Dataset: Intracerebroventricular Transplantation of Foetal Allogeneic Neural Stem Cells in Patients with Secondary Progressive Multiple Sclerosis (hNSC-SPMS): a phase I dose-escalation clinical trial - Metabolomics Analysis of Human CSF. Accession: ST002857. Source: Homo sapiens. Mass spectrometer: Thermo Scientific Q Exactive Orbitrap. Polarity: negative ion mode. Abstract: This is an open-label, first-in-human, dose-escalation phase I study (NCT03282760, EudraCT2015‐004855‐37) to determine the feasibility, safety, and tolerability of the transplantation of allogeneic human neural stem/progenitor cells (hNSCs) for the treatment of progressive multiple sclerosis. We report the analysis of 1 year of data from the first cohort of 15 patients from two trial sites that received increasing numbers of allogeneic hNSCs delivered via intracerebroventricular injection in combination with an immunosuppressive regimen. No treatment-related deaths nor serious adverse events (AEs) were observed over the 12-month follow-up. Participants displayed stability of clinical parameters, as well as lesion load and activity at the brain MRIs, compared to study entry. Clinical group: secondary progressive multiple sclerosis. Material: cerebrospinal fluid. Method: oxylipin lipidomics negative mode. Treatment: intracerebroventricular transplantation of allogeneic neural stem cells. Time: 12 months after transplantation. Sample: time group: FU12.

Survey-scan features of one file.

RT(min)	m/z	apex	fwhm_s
0.39	103.039	8.8e5	17
0.40	106.040	1.6e6	27
0.43	148.051	3.6e5	17
0.54	288.937	1.1e6	3
0.55	158.978	5.3e6	6
0.55	130.982	2.0e6	4
0.55	304.909	5.5e5	4
0.55	171.014	4.2e5	4
0.55	402.917	3.3e5	3
0.55	275.906	4.6e5	4
0.56	272.959	6.4e6	3
0.56	244.964	1.3e6	3
0.56	386.940	1.1e6	3
0.56	262.930	3.3e5	3
0.56	159.978	6.5e5	6
0.56	270.980	4.9e5	4
0.56	156.998	4.9e5	4
0.58	160.975	7.5e5	6
0.58	408.934	7.9e5	1
0.58	476.921	5.0e5	2
0.58	544.909	4.5e5	1
0.59	226.965	4.9e6	3
0.59	612.896	4.1e5	1
0.59	362.941	5.1e6	3
0.59	294.953	3.9e6	3
0.59	430.928	1.7e6	3
0.59	498.916	1.3e6	2
0.59	394.890	4.8e5	2
0.59	171.026	4.7e5	3
0.59	397.889	3.3e5	2
0.60	566.903	1.6e6	2
0.60	634.890	1.5e6	2
0.60	702.878	1.2e6	2
0.61	316.948	1.9e7	2
0.61	248.960	1.9e7	2
0.61	588.897	1.4e7	2
0.61	520.910	1.4e7	2
0.61	452.923	1.4e7	2
0.61	384.935	1.3e7	2
0.61	656.885	8.6e6	2
0.61	724.872	6.9e6	2
0.61	792.860	5.1e6	2
0.61	180.972	4.8e6	2
0.61	770.865	8.5e5	2
0.61	758.866	8.0e5	1
0.61	604.871	6.3e5	2
0.61	672.859	4.8e5	2
0.61	740.846	4.5e5	2
0.61	112.984	1.5e7	2
0.61	536.884	5.9e5	2
0.61	468.896	3.5e5	2
0.62	306.919	6.1e6	1
0.62	374.906	3.3e6	1
0.62	510.881	3.1e6	1
0.62	442.894	3.0e6	1
0.62	308.916	2.0e6	1
0.62	376.903	1.0e6	1
0.62	352.912	9.4e5	1
0.62	254.917	5.2e5	1
0.62	186.929	4.2e5	2
0.62	354.909	3.8e5	1
0.63	238.931	5.0e6	1
0.63	296.890	4.5e6	1
0.63	298.887	2.9e6	1
0.63	240.928	1.6e6	1
0.63	170.943	1.1e6	2
0.63	490.824	9.8e5	1
0.63	550.779	9.4e5	1
0.63	492.821	9.2e5	1
0.63	424.833	7.8e5	2
0.63	548.782	7.6e5	1
0.63	284.925	6.8e5	2
0.63	618.767	6.6e5	1
0.63	676.726	5.8e5	1
0.63	300.884	4.6e5	1
0.63	342.883	4.2e5	2
0.63	620.764	3.4e5	1
0.63	244.888	3.3e5	2
0.63	678.722	3.2e5	1
0.63	102.955	3.9e6	3
0.63	228.902	3.3e6	2
0.63	230.899	2.2e6	2
0.63	104.952	1.5e6	3
0.63	354.849	1.3e6	2
0.63	356.846	1.2e6	2
0.63	216.937	1.1e6	3
0.63	482.792	1.0e6	2
0.63	540.750	1.0e6	2
0.63	598.709	9.6e5	2
0.63	422.836	9.0e5	1
0.63	608.738	8.7e5	1
0.63	480.795	8.6e5	2
0.63	600.706	7.4e5	1
0.63	412.807	7.2e5	2
0.63	542.748	6.5e5	2
0.63	538.753	6.0e5	2
0.63	610.734	5.9e5	2
0.63	656.668	5.8e5	1
0.63	666.697	5.7e5	1
0.63	606.741	5.2e5	1
0.63	658.665	5.0e5	1
0.63	484.789	4.9e5	2
0.63	596.712	4.9e5	1
0.63	668.693	4.4e5	2
0.63	358.843	4.3e5	2
0.63	274.896	4.0e5	2
0.63	234.859	3.9e5	3
0.63	340.916	3.5e5	2
0.63	602.703	3.4e5	1
0.63	232.897	3.3e5	2
0.64	286.861	5.9e6	2
0.64	288.858	5.7e6	2
0.64	220.871	3.3e6	7
0.64	157.011	1.9e6	3
0.64	472.763	1.6e6	2
0.64	346.817	1.6e6	3
0.64	588.680	1.4e6	2
0.64	530.721	1.3e6	2
0.64	344.820	1.3e6	3
0.64	160.914	1.2e6	7
0.64	590.677	1.1e6	2
0.64	532.719	1.1e6	2
0.64	474.760	9.9e5	2
0.64	470.766	9.3e5	2
0.64	414.804	9.2e5	2
0.64	162.911	8.2e5	7
0.64	528.724	7.3e5	2
0.64	648.636	6.4e5	2
0.64	592.674	6.3e5	2
0.64	272.959	6.2e5	2
0.64	586.683	5.2e5	2
0.64	416.801	4.9e5	1
0.64	534.716	4.6e5	2
0.64	650.633	4.0e5	2
0.64	270.992	3.6e5	2
0.64	272.929	3.5e5	3
0.64	218.873	3.5e6	7
0.64	148.949	1.7e6	5
0.64	522.690	1.6e6	7
0.64	225.061	1.2e6	3
0.64	404.776	1.1e6	4
0.64	582.646	1.1e6	7
0.64	222.868	1.1e6	7
0.64	348.814	8.1e5	3
0.64	406.773	6.7e5	6
0.64	466.728	6.6e5	7
0.64	402.779	6.5e5	4
0.64	646.639	6.1e5	2
0.64	330.888	5.9e5	7
0.64	706.595	3.2e5	2
0.65	276.832	8.7e6	7
0.65	462.734	1.9e6	7
0.65	580.649	1.8e6	7
0.65	520.693	1.6e6	7
0.65	464.731	1.6e6	7
0.65	578.651	1.6e6	5
0.65	282.824	1.2e6	7
0.65	460.737	1.1e6	7
0.65	638.607	9.3e5	6
0.65	524.687	9.0e5	6
0.65	518.696	7.2e5	7
0.65	640.604	6.2e5	7
0.65	636.610	6.0e5	7
0.65	576.654	5.8e5	7
0.65	696.566	4.5e5	7
0.65	698.563	4.2e5	7
0.65	584.643	4.1e5	6
0.65	156.998	3.7e5	6
0.65	203.004	3.6e5	3
0.65	262.930	3.4e5	3
0.65	694.570	3.1e5	7
0.65	278.830	1.1e7	7
0.66	336.788	2.6e6	6
0.66	338.785	1.8e6	6
0.66	334.791	1.6e6	6
0.66	630.575	1.2e6	6
0.66	320.935	3.6e5	6
0.66	454.703	3.5e6	6
0.66	512.661	3.0e6	6
0.66	394.747	1.9e6	6
0.66	396.744	1.5e6	5
0.66	203.020	1.3e6	8
0.66	566.625	9.2e5	6
0.66	688.534	8.3e5	6
0.66	458.697	6.4e5	5
0.66	340.782	6.0e5	6
0.66	436.852	4.9e5	6
0.66	746.494	3.7e5	5
0.67	514.658	2.0e6	6
0.67	392.750	1.0e6	6
0.67	690.531	4.9e5	5
0.67	378.893	3.8e5	7
0.67	156.877	3.8e5	5
0.67	496.807	3.5e5	6
0.67	653.542	3.4e5	4
0.67	382.721	1.8e6	5
0.67	398.741	6.7e5	5
0.67	552.770	4.6e5	7
0.67	124.990	4.4e5	7
0.67	576.611	4.0e5	6
0.67	468.678	3.7e5	5
0.67	625.561	3.5e5	4
0.67	788.432	3.4e5	5
0.67	584.596	3.4e5	5
0.67	652.544	3.4e5	4
0.67	554.690	3.3e5	5
0.67	554.766	3.2e5	6
0.68	326.759	9.6e6	5
0.68	208.845	8.9e6	6
0.68	452.705	3.8e6	6
0.68	570.620	3.3e6	6
0.68	796.420	3.3e6	5
0.68	572.617	2.5e6	6
0.68	568.623	2.3e6	6
0.68	140.917	2.1e6	5
0.68	456.700	2.0e6	5
0.68	448.668	1.8e6	5
0.68	556.597	1.7e6	5
0.68	566.582	1.4e6	5
0.68	628.578	1.4e6	5
0.68	578.562	1.1e6	4
0.68	626.581	9.5e5	5
0.68	332.751	8.8e5	5
0.68	460.648	7.8e5	4
0.68	390.709	7.3e5	4
0.68	573.109	6.8e5	7
0.68	648.527	6.5e5	3
0.68	516.609	6.4e5	4
0.68	645.130	5.8e5	8
0.68	684.542	4.9e5	5
0.68	205.017	4.4e5	7
0.68	494.810	4.4e5	6
0.68	470.676	3.9e5	5
0.68	654.541	3.5e5	4
0.68	595.583	3.3e5	5
0.68	626.539	3.2e5	4
0.68	560.591	7.9e6	5
0.68	328.756	7.8e6	5
0.68	502.632	7.0e6	5
0.68	442.677	6.4e6	5
0.68	500.635	5.5e6	5
0.68	792.426	3.1e6	5
0.68	510.664	2.8e6	6
0.68	450.708	1.6e6	6
0.68	284.775	1.3e6	4
0.68	516.655	8.9e5	6
0.68	518.606	8.4e5	4
0.68	580.559	6.3e5	4
0.68	632.572	5.9e5	5
0.68	588.591	4.0e5	5
0.68	342.733	3.9e5	4
0.68	647.128	3.8e5	7
0.68	636.521	3.5e5	4
0.68	344.730	3.3e5	4
0.68	110.925	3.1e5	4
0.69	154.880	3.4e6	5
0.69	440.679	2.5e6	5
0.69	616.553	1.5e6	4
0.69	508.667	1.2e6	5
0.69	686.537	9.0e5	6
0.69	574.568	8.3e5	4
0.69	282.778	7.6e5	4
0.69	520.603	7.1e5	4
0.69	462.645	4.9e5	4
0.69	589.571	4.8e5	4
0.69	647.529	4.8e5	4
0.69	238.984	4.4e5	5
0.69	240.981	3.4e5	5
0.69	522.600	3.3e5	4
0.69	268.801	4.8e7	5
0.69	270.798	3.1e7	5
0.69	266.804	3.0e7	5
0.69	210.842	1.1e7	6
0.69	150.885	1.1e7	5
0.69	152.882	1.0e7	5
0.69	272.795	1.0e7	5
0.69	444.674	7.2e6	5
0.69	212.839	5.6e6	6
0.69	558.594	5.5e6	5
0.69	324.762	5.3e6	4
0.69	446.671	4.5e6	5
0.69	384.718	4.0e6	4
0.69	386.715	4.0e6	4
0.69	564.585	3.9e6	5
0.69	330.754	3.3e6	5
0.69	138.920	2.7e6	5
0.69	506.626	2.6e6	4
0.69	497.093	2.5e6	8
0.69	388.712	2.1e6	4
0.69	498.638	2.1e6	5
0.69	676.508	1.8e6	4
0.69	274.792	1.7e6	5
0.69	798.416	1.6e6	5
0.69	199.037	1.5e6	5
0.69	790.429	1.5e6	5
0.69	192.988	1.4e6	5
0.69	574.614	1.2e6	6
0.69	576.565	1.2e6	4
0.69	286.772	9.3e5	4
0.69	736.464	9.3e5	5
0.69	508.624	8.5e5	4
0.69	192.975	6.8e5	5
0.69	458.651	6.4e5	4
0.69	649.526	5.9e5	4
0.69	217.047	5.3e5	7
0.69	586.594	4.9e5	5
0.69	614.555	4.9e5	4
0.69	568.580	4.4e5	4
0.69	402.689	3.5e5	4
0.69	646.131	3.4e5	7
0.69	528.634	3.4e5	5
0.69	201.034	3.2e5	2
0.69	574.109	3.2e5	7
0.70	215.032	3.6e7	7
0.70	794.423	4.0e6	5
0.70	130.888	3.1e6	4
0.70	128.891	2.8e6	4
0.70	618.550	2.7e6	5
0.70	175.024	2.5e6	5
0.70	678.505	2.0e6	5
0.70	622.544	1.5e6	4
0.70	146.969	1.4e6	4
0.70	182.946	1.2e6	4
0.70	571.111	1.1e6	7
0.70	184.943	9.7e5	4
0.70	674.511	9.7e5	4
0.70	324.853	8.8e5	5
0.70	380.814	8.6e5	5
0.70	734.467	7.2e5	5
0.70	682.498	6.5e5	4
0.70	189.040	6.2e5	5
0.70	160.998	6.1e5	5
0.70	382.811	5.4e5	5
0.70	496.731	5.3e5	5
0.70	450.665	4.7e5	5
0.70	590.569	4.6e5	4
0.70	438.773	4.5e5	4
0.70	556.687	4.5e5	5
0.70	194.985	4.4e5	5
0.70	591.567	4.3e5	5
0.70	650.524	4.3e5	4
0.70	694.479	4.1e5	3
0.70	614.646	4.1e5	5
0.70	634.524	4.1e5	4
0.70	765.443	4.1e5	3
0.70	206.938	3.9e5	5
0.70	194.972	3.6e5	5
0.70	612.725	3.5e5	5
0.70	740.455	3.5e5	4
0.70	400.692	3.4e5	4
0.70	692.482	3.3e5	4
0.70	696.476	3.3e5	4
0.70	732.470	3.2e5	4
0.71	146.982	7.2e6	6
0.71	167.020	3.2e6	5
0.71	135.029	2.9e6	7
0.71	191.019	2.9e6	7
0.71	322.856	1.8e6	5
0.71	320.859	1.4e6	5
0.71	103.039	7.5e5	6
0.71	204.941	6.7e5	5
0.71	378.817	5.4e5	5
0.71	262.900	5.2e5	6
0.71	498.729	4.0e5	5
0.71	237.002	3.5e5	3
0.71	612.649	3.3e5	5
0.71	201.038	1.1e6	3
0.71	226.996	6.3e5	8
0.71	128.034	6.2e5	6
0.71	264.897	5.5e5	6
0.71	173.008	4.0e5	4
0.71	390.843	3.6e5	6
0.72	269.088	2.0e6	6
0.72	129.018	6.6e5	7
0.72	332.885	5.0e5	7
0.72	142.997	4.1e5	3
0.72	117.054	9.0e5	4
0.72	113.023	6.3e5	5
0.72	209.066	5.0e5	5
0.72	119.034	4.9e5	8
0.73	179.055	2.8e6	8
0.73	181.071	6.0e5	5
0.73	101.023	4.9e5	5
0.73	143.034	3.8e5	5
0.73	130.040	3.2e5	4
0.73	354.849	3.2e5	3
0.73	296.890	6.1e5	3
0.73	298.887	3.4e5	3
0.74	145.061	2.6e6	9
0.74	161.044	1.3e6	7
0.74	197.022	4.2e5	6
0.75	127.050	4.0e5	10
0.78	134.893	1.0e6	3
0.78	303.921	5.4e5	2
0.78	136.890	3.4e5	2
0.79	153.867	4.4e5	2
0.79	146.866	8.2e5	4
0.79	144.869	8.0e5	4
0.79	262.784	4.3e5	4
0.80	197.807	3.1e7	3
